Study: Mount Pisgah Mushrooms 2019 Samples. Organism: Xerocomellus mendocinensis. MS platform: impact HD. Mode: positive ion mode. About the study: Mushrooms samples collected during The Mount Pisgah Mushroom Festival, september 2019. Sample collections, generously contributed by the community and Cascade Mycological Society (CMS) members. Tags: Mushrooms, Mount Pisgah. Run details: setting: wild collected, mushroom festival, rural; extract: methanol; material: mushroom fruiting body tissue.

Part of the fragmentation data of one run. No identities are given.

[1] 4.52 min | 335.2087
105.0424 (10), 144.0591 (3), 149.0755 (3), 194.0751 (3), 207.0799 (4), 253.1737 (3), 265.1554 (20), 266.1576 (4), 333.1588 (3), 333.1946 (3), 335.2081 (100)

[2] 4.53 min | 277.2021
69.0386 (2), 79.0219 (4), 81.0393 (7), 91.0246 (2), 93.0388 (4), 95.0577 (4), 105.0403 (7), 107.0593 (4), 117.0425 (5), 119.0590 (6), 129.0423 (3), 131.0577 (4), 133.0766 (8), 135.0912 (4), 136.9061 (3), 139.0981 (76), 141.1044 (3), 147.0934 (4), 151.0892 (3), 154.9191 (3), 157.0778 (2), 159.0955 (3), 161.1082 (2), 163.0893 (12), 178.0581 (2), 209.1831 (100), 210.1839 (6), 218.0889 (2)

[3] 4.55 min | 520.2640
88.0079 (11), 93.0402 (6), 95.0546 (6), 98.9549 (15), 105.0423 (4), 106.0204 (7), 107.0594 (9), 109.0741 (5), 119.0585 (4), 121.0743 (8), 129.0764 (4), 131.0627 (4), 135.0912 (11), 145.0774 (4), 147.0942 (7), 149.1086 (8), 154.9874 (13), 172.9992 (25), 185.9929 (4), 187.1259 (5), 261.2061 (16), 262.2100 (7), 317.2357 (5), 335.2467 (100), 336.2515 (26), 337.2544 (5), 348.2429 (12), 449.2694 (4)

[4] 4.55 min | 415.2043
91.0246 (3), 105.0422 (10), 107.0571 (17), 108.0581 (3), 109.0377 (3), 117.0432 (3), 119.0585 (100), 120.0641 (10), 121.0412 (3), 122.0738 (3), 135.0552 (17), 144.0562 (5), 156.0587 (3), 193.0817 (2), 212.1824 (2), 224.1166 (2), 228.1790 (9), 283.1327 (2), 309.2393 (2), 343.2264 (6), 353.1913 (5), 367.2048 (2), 398.2622 (2), 413.2601 (3), 413.3086 (60)

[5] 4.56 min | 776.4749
362.2565 (39), 363.2610 (8), 364.2701 (2), 437.1879 (100), 438.1917 (28), 439.1968 (5), 773.4930 (3)

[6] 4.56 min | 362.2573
103.0249 (2), 105.0422 (26), 144.0568 (10), 157.0763 (3), 203.0918 (3), 220.0915 (3), 223.2003 (7), 250.1245 (8), 257.1896 (8), 292.2139 (3), 315.1568 (4), 362.2563 (100)

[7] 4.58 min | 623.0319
289.9308 (4), 331.9443 (10), 351.9490 (6), 353.9485 (4), 393.9632 (17), 413.9704 (10), 415.9648 (13), 455.9829 (15), 457.9802 (5), 475.9881 (17), 477.9834 (32), 540.0041 (77), 541.0044 (8), 558.0128 (27), 623.0322 (100)

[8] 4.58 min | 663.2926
83.0541 (2), 95.0571 (4), 151.1221 (2), 154.9868 (23), 172.9982 (5), 211.0166 (5), 229.0296 (10), 234.9582 (3), 313.1606 (2), 335.2091 (3), 337.2628 (100), 338.2641 (23), 339.2683 (4), 353.1965 (2), 369.1826 (3), 371.1996 (3), 473.2620 (5), 622.0292 (14)

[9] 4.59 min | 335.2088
79.0230 (8), 81.0403 (5), 93.0388 (5), 95.0557 (8), 105.0393 (5), 117.0399 (7), 119.0597 (13), 135.0932 (13), 137.1058 (6), 144.0549 (6), 147.0920 (9), 153.0688 (5), 161.1091 (6), 163.0880 (5), 187.1279 (8), 235.1613 (6), 241.0559 (9), 253.1781 (14), 259.0711 (5), 261.2129 (6), 265.1536 (10), 294.2194 (6), 317.1911 (5), 319.2136 (5), 330.2722 (5), 333.1925 (12), 335.2074 (100)

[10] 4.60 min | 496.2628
88.0097 (9), 95.0566 (2), 97.0714 (3), 98.9556 (7), 106.0215 (3), 109.0743 (2), 121.0747 (4), 135.0919 (4), 137.1062 (2), 149.1082 (3), 154.9873 (15), 172.9998 (10), 219.1927 (3), 237.2041 (8), 311.2458 (100), 312.2494 (21), 313.2546 (3), 324.2415 (11), 325.2423 (2), 391.2159 (2), 455.2134 (2)

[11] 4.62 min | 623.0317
289.9307 (6), 290.9124 (5), 331.9436 (8), 351.9476 (6), 393.9617 (17), 413.9703 (9), 415.9667 (11), 455.9807 (15), 457.9784 (4), 475.9898 (15), 477.9830 (30), 540.0032 (79), 541.0037 (9), 558.0153 (26), 623.0320 (100)

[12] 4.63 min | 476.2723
93.0410 (2), 95.0552 (3), 98.9557 (2), 105.0416 (3), 107.0578 (5), 109.0735 (2), 110.0447 (13), 119.0589 (4), 121.0740 (3), 133.0742 (2), 135.0907 (2), 213.0835 (3), 304.2519 (5), 306.2665 (100), 307.2692 (19), 335.2469 (33), 336.2504 (9), 372.2957 (3), 400.2852 (3), 474.3492 (2)
